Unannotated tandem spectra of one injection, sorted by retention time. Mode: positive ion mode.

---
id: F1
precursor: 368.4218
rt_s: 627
mzs: [368.421, 324.324, 325.327]
intensities: [100, 13, 3]

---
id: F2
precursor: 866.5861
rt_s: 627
mzs: [866.584, 365.103, 549.359, 203.053, 621.411, 190.902, 366.097, 795.543, 505.326, 786.530]
intensities: [100, 11, 4, 3, 3, 3, 3, 3, 2, 2]

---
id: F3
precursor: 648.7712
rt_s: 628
mzs: [117.094, 365.100, 157.122, 447.291]
intensities: [100, 51, 49, 47]

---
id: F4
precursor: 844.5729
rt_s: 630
mzs: [844.569, 447.292, 117.090, 737.495, 563.366, 175.132, 795.546, 365.099, 389.242, 184.073, 215.140, 505.318, 108.086, 157.120, 621.414, 190.901, 679.444, 99.083, 313.194, 137.107, 203.051]
intensities: [100, 4, 3, 3, 3, 3, 2, 2, 2, 2, 2, 2, 2, 2, 2, 2, 2, 2, 1, 1, 1]

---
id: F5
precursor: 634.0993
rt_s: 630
mzs: [365.105, 175.127, 117.089, 87.046, 389.248, 203.053, 447.285, 366.116]
intensities: [100, 74, 64, 59, 59, 52, 41, 39]

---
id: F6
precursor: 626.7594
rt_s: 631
mzs: [624.029, 623.028, 625.034, 541.000, 542.002, 624.740, 190.899, 477.991, 623.930, 559.015, 560.018, 622.030]
intensities: [100, 69, 12, 9, 9, 9, 5, 5, 5, 4, 4, 4]

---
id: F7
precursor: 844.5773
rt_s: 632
mzs: [844.571, 175.133, 679.455, 621.424, 505.332, 447.287, 737.496, 117.090, 563.378, 795.533, 157.103, 115.076, 389.249, 331.203, 233.172, 621.390, 791.184, 842.556, 365.098]
intensities: [100, 3, 3, 2, 2, 2, 2, 2, 2, 2, 2, 1, 1, 1, 1, 1, 1, 1, 1]

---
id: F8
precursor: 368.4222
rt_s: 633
mzs: [368.421, 324.324, 325.327, 204.054]
intensities: [100, 14, 4, 2]

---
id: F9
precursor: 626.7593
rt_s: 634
mzs: [624.027, 623.027, 625.033, 541.003, 542.005, 622.024, 478.995, 365.104, 190.897, 559.016, 560.015, 477.985]
intensities: [100, 67, 15, 12, 9, 8, 8, 6, 5, 4, 4, 4]

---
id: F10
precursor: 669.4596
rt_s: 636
mzs: [669.458, 311.299, 117.092, 667.543, 283.262, 622.020, 133.087, 365.101]
intensities: [100, 6, 6, 6, 5, 5, 4, 4]

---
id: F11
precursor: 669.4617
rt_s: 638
mzs: [669.458, 622.020, 175.130, 667.391, 284.809]
intensities: [100, 10, 9, 8, 7]

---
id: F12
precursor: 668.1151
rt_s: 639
mzs: [668.109, 108.085, 177.114, 283.262, 117.092, 203.055, 622.049, 284.809, 447.285]
intensities: [100, 14, 13, 12, 11, 10, 10, 9, 8]

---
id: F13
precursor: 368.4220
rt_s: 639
mzs: [368.422, 324.321, 325.326]
intensities: [100, 16, 2]

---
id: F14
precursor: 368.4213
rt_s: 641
mzs: [368.422, 324.323, 325.322, 366.110]
intensities: [100, 10, 3, 2]

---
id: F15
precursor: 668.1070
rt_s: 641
mzs: [668.109, 117.091, 622.039, 505.321, 311.297, 386.338, 175.135, 665.459]
intensities: [100, 7, 5, 5, 5, 4, 4, 4]

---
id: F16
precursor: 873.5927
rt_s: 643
mzs: [873.594, 117.090, 175.135, 737.489, 365.101, 621.413, 447.287, 505.334, 184.073, 233.173, 190.898, 563.377, 679.451, 853.586]
intensities: [100, 5, 4, 4, 4, 3, 3, 3, 3, 3, 2, 2, 2, 2]

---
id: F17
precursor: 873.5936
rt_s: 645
mzs: [873.594, 389.248, 621.416, 117.092, 190.902, 186.123, 679.465, 447.288, 184.072, 233.175, 563.373, 795.527, 505.340, 622.409, 365.109, 738.498, 853.585, 737.485]
intensities: [100, 6, 4, 4, 3, 3, 3, 3, 2, 2, 2, 2, 2, 2, 2, 2, 2, 1]

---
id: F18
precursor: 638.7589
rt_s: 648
mzs: [638.757, 203.051, 447.296, 117.092, 190.894]
intensities: [100, 13, 5, 5, 5]

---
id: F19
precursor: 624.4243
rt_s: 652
mzs: [622.023, 540.001]
intensities: [100, 10]

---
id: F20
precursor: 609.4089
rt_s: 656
mzs: [609.405, 447.285, 563.373, 310.313, 380.242, 438.785]
intensities: [100, 6, 4, 3, 3, 2]

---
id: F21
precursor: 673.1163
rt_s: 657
mzs: [673.114, 365.099]
intensities: [100, 4]

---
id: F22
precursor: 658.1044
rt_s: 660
mzs: [658.103, 438.288, 447.294, 518.347]
intensities: [100, 5, 4, 4]

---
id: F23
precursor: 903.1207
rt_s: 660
mzs: [903.117, 901.617, 795.537, 679.456, 389.241, 365.102, 737.489, 843.895, 621.421, 447.286, 622.413]
intensities: [100, 4, 3, 3, 3, 3, 2, 2, 2, 2, 2]

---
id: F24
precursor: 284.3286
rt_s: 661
mzs: [284.329, 228.892, 210.883, 233.897, 230.870, 116.972, 115.965, 192.874, 215.887, 238.876, 222.865, 133.973, 251.907, 220.865, 212.891, 232.865, 235.895, 135.046, 256.886, 246.901, 201.056, 117.960, 171.042, 240.874, 221.892, 135.969, 234.900]
intensities: [100, 41, 22, 16, 14, 14, 13, 13, 10, 10, 8, 8, 8, 7, 7, 6, 6, 6, 6, 5, 5, 5, 5, 4, 4, 4, 4]

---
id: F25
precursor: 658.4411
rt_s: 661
mzs: [658.439, 505.343, 511.330, 482.319, 117.093]
intensities: [100, 3, 3, 2, 2]

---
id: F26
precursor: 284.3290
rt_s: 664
mzs: [284.329, 228.890, 210.883, 115.964, 116.970, 233.898, 230.877, 220.870, 215.888, 246.902, 212.879, 238.873, 201.054, 192.872, 256.888, 133.973, 251.906, 194.867, 235.888, 118.967, 211.880, 74.938, 232.861]
intensities: [100, 30, 19, 18, 17, 17, 15, 15, 12, 12, 11, 11, 9, 9, 8, 8, 8, 7, 6, 5, 5, 5, 5]

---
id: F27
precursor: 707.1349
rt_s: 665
mzs: [707.136, 203.047, 705.487, 190.902, 365.104, 115.078, 482.316]
intensities: [100, 14, 14, 9, 6, 5, 4]

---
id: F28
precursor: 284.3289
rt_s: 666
mzs: [284.329, 228.893, 192.873, 210.882, 230.888, 238.878, 230.865, 233.894, 115.964, 116.970, 256.888, 215.886, 220.867, 212.872, 251.914, 235.889, 229.893, 222.874, 117.961, 246.904, 133.973, 135.043, 240.871, 201.048]
intensities: [100, 37, 17, 14, 14, 14, 13, 13, 11, 11, 10, 10, 10, 7, 7, 7, 6, 6, 6, 6, 5, 5, 5, 5]

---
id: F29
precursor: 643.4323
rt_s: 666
mzs: [643.429, 190.904, 640.432, 640.386, 641.920, 496.326, 621.401, 203.052, 284.271]
intensities: [100, 8, 5, 4, 4, 3, 3, 3, 3]

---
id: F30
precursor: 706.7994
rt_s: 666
mzs: [706.801, 203.052, 190.900, 365.102, 704.478]
intensities: [100, 16, 12, 4, 4]

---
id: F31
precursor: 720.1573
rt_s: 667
mzs: [717.134, 190.900, 365.110, 717.470, 374.723, 621.374, 577.367, 203.046, 716.805]
intensities: [100, 52, 41, 40, 36, 35, 34, 33, 33]

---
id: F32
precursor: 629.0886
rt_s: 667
mzs: [629.088, 365.102, 621.414, 389.250, 203.048, 115.965, 627.407, 380.743, 190.901, 447.292]
intensities: [100, 6, 5, 5, 4, 4, 4, 3, 3, 3]

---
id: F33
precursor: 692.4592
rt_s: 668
mzs: [692.459, 190.899, 365.096, 447.284, 507.322, 679.460]
intensities: [100, 23, 7, 4, 4, 4]

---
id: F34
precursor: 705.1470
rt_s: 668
mzs: [203.051, 190.900, 702.463, 702.132, 365.098, 702.792, 702.082, 497.313]
intensities: [100, 51, 41, 38, 28, 19, 18, 16]

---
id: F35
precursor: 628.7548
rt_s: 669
mzs: [628.753, 190.900, 505.334, 467.300, 117.090, 621.415, 365.102, 389.240, 447.292, 438.282]
intensities: [100, 3, 3, 3, 3, 3, 3, 2, 2, 2]

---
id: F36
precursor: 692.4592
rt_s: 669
mzs: [692.461, 190.900, 365.100, 203.053, 371.230]
intensities: [100, 21, 4, 3, 3]

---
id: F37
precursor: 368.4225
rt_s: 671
mzs: [368.421, 324.323, 325.324, 203.048]
intensities: [100, 17, 3, 1]

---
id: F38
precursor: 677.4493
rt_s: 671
mzs: [677.455, 675.187, 675.443]
intensities: [100, 11, 6]

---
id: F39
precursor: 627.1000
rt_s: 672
mzs: [624.028, 625.033, 623.027, 624.415, 447.296, 438.287, 621.407, 541.000, 624.516, 505.325, 624.186, 479.991, 542.007, 175.133, 124.088, 624.725]
intensities: [100, 17, 14, 13, 11, 9, 8, 7, 6, 6, 6, 6, 5, 5, 5, 5]

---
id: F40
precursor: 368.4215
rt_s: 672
mzs: [368.422, 324.325, 325.326, 203.047]
intensities: [100, 15, 3, 1]

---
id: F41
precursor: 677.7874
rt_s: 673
mzs: [677.784, 675.443, 674.962, 409.263, 675.509]
intensities: [100, 4, 3, 3, 2]

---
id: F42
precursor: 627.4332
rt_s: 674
mzs: [624.021, 624.747, 624.409, 625.023, 625.095, 505.333, 447.287, 351.219, 190.900, 625.498, 331.209, 438.780, 496.330]
intensities: [100, 44, 40, 25, 19, 17, 16, 15, 15, 15, 14, 14, 13]

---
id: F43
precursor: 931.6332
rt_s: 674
mzs: [931.631, 365.098, 564.374]
intensities: [100, 4, 2]

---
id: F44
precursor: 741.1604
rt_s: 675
mzs: [741.157, 365.101, 410.251]
intensities: [100, 6, 5]

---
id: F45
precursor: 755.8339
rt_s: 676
mzs: [755.833, 365.104, 190.898, 215.142, 512.317, 496.830, 157.121]
intensities: [100, 7, 5, 4, 4, 4, 4]

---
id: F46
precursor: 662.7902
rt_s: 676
mzs: [496.328, 365.102, 117.092]
intensities: [100, 85, 76]

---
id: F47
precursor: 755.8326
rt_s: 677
mzs: [755.832, 365.101, 203.050, 190.902, 483.298]
intensities: [100, 13, 5, 5, 4]

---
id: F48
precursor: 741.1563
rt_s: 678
mzs: [741.159, 365.098, 570.394]
intensities: [100, 5, 4]

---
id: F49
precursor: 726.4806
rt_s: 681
mzs: [726.482, 723.485, 365.095, 673.128]
intensities: [100, 4, 4, 3]

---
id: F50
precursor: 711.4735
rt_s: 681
mzs: [711.471, 365.099, 709.573, 203.050, 460.294, 708.458, 667.692]
intensities: [100, 10, 8, 8, 7, 7, 6]

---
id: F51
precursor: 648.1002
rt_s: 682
mzs: [648.100, 313.196, 563.367, 365.098, 645.485, 467.302, 447.278, 525.345, 117.088, 409.267, 621.413, 203.051]
intensities: [100, 4, 4, 3, 3, 2, 2, 2, 2, 2, 2, 2]

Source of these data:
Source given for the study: food metagenome
Instrument: maXis
Sample: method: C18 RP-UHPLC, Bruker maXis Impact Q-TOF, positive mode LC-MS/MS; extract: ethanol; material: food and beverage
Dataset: Global Foodomics dataset 3500
